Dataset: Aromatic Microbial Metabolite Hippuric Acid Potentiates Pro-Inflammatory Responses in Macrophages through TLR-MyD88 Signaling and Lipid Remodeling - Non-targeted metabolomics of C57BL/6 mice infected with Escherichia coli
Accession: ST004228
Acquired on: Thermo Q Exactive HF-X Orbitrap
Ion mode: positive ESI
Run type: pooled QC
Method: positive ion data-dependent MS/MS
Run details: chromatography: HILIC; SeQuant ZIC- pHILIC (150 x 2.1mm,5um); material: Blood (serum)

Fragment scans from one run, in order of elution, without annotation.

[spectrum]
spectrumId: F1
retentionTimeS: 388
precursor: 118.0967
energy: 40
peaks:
58.066 [686]
59.073 [999]
72.081 [48]
79.916 [47]

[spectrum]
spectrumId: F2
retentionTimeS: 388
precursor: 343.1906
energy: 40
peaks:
80.050 [70]
105.034 [83]
123.012 [93]
151.991 [73]
163.076 [112]
212.096 [999]
240.233 [100]
243.242 [80]
304.213 [85]

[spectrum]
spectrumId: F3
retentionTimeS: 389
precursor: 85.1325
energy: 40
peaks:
57.034 [822]
69.070 [999]

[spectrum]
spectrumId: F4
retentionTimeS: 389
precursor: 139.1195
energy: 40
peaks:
92.110 [388]
98.097 [87]
121.040 [86]
139.123 [999]

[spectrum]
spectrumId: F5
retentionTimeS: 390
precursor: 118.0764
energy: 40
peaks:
58.066 [737]
59.073 [999]
78.988 [43]
82.050 [47]
94.118 [50]

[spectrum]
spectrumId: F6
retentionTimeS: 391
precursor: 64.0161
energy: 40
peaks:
53.986 [999]

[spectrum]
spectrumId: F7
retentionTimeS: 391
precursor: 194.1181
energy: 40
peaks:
56.050 [30]
59.049 [36]
70.065 [24]
71.073 [161]
72.081 [999]
84.081 [25]
123.011 [461]
135.044 [93]
147.081 [61]
194.118 [140]

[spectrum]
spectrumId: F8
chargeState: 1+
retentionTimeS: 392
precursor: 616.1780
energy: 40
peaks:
61.904 [14]
61.908 [12]
154.037 [12]
468.106 [21]
482.118 [19]
483.127 [71]
497.143 [185]
498.151 [311]
557.165 [557]
616.178 [999]

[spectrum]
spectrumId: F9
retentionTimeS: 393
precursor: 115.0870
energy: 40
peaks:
55.054 [131]
72.081 [383]
75.922 [130]
80.058 [125]
98.060 [906]
115.087 [999]

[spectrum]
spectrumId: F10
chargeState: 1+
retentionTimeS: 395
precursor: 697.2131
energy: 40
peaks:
483.127 [42]
497.146 [109]
498.152 [320]
557.165 [398]
614.180 [32]
616.178 [999]
616.299 [24]

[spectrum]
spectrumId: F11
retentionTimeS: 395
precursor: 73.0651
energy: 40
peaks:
61.726 [88]
73.065 [999]

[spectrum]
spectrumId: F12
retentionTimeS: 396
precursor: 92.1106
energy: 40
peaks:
61.065 [79]
62.073 [46]
71.068 [36]
74.087 [614]
92.111 [999]

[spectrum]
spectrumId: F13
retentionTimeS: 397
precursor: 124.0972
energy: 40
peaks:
59.984 [647]
62.017 [666]
96.045 [999]
116.929 [688]

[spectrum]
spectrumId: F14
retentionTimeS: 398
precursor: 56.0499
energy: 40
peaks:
50.224 [23]
50.301 [22]
50.540 [20]
50.600 [20]
52.968 [26]
53.113 [22]
53.464 [19]
53.785 [17]
54.128 [19]
54.490 [19]
56.050 [999]

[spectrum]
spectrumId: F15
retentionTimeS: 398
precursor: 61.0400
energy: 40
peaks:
61.011 [113]
61.040 [999]

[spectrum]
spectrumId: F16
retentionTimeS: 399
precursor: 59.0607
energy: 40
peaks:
58.066 [24]
58.995 [17]
59.061 [999]

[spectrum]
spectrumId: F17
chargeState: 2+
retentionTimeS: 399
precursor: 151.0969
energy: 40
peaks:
56.050 [648]
57.053 [573]
61.011 [314]
62.011 [66]
62.014 [163]
74.024 [52]
74.060 [69]
75.064 [77]
88.030 [90]
89.060 [563]
102.055 [185]
103.059 [323]
104.053 [292]
105.057 [975]
106.049 [160]
133.032 [79]
134.036 [999]
135.028 [111]

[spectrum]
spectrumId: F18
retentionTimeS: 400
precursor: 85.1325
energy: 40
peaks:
57.034 [513]
68.024 [999]

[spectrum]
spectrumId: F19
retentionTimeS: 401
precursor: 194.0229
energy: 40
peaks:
56.050 [25]
59.049 [48]
70.065 [26]
71.073 [165]
72.081 [999]
84.081 [30]
123.011 [447]
135.044 [100]
147.081 [47]
194.023 [36]

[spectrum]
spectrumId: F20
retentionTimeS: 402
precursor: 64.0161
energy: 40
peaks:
55.481 [980]
55.822 [999]
57.447 [841]

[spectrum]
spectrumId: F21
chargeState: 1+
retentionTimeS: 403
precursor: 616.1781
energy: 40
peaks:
61.908 [20]
468.106 [21]
482.118 [21]
483.128 [75]
497.143 [180]
498.151 [314]
543.149 [14]
557.165 [584]
616.178 [999]

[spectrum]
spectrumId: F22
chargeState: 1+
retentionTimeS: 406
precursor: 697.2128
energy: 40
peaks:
483.128 [26]
497.143 [77]
498.151 [227]
557.165 [305]
616.178 [999]

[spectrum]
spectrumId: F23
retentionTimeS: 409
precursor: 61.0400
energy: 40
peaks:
50.195 [12]
59.331 [11]
61.040 [999]

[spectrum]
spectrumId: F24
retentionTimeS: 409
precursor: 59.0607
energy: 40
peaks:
58.066 [21]
59.061 [999]

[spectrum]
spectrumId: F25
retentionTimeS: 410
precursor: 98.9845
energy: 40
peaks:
80.974 [22]
98.984 [999]

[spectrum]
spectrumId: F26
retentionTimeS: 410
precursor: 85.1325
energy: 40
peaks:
68.025 [999]

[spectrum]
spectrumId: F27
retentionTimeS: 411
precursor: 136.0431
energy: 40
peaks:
58.052 [230]
73.098 [172]
98.073 [204]
109.011 [999]

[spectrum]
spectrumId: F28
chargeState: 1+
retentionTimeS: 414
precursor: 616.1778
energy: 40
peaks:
61.904 [12]
154.037 [12]
304.219 [11]
468.104 [25]
482.119 [29]
483.129 [89]
484.138 [11]
497.144 [251]
498.151 [375]
543.148 [14]
557.165 [557]
616.178 [999]

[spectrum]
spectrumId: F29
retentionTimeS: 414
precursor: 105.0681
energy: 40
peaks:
58.065 [382]
59.063 [137]
59.069 [999]
95.049 [34]

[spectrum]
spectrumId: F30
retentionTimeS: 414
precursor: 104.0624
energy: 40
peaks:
58.066 [999]
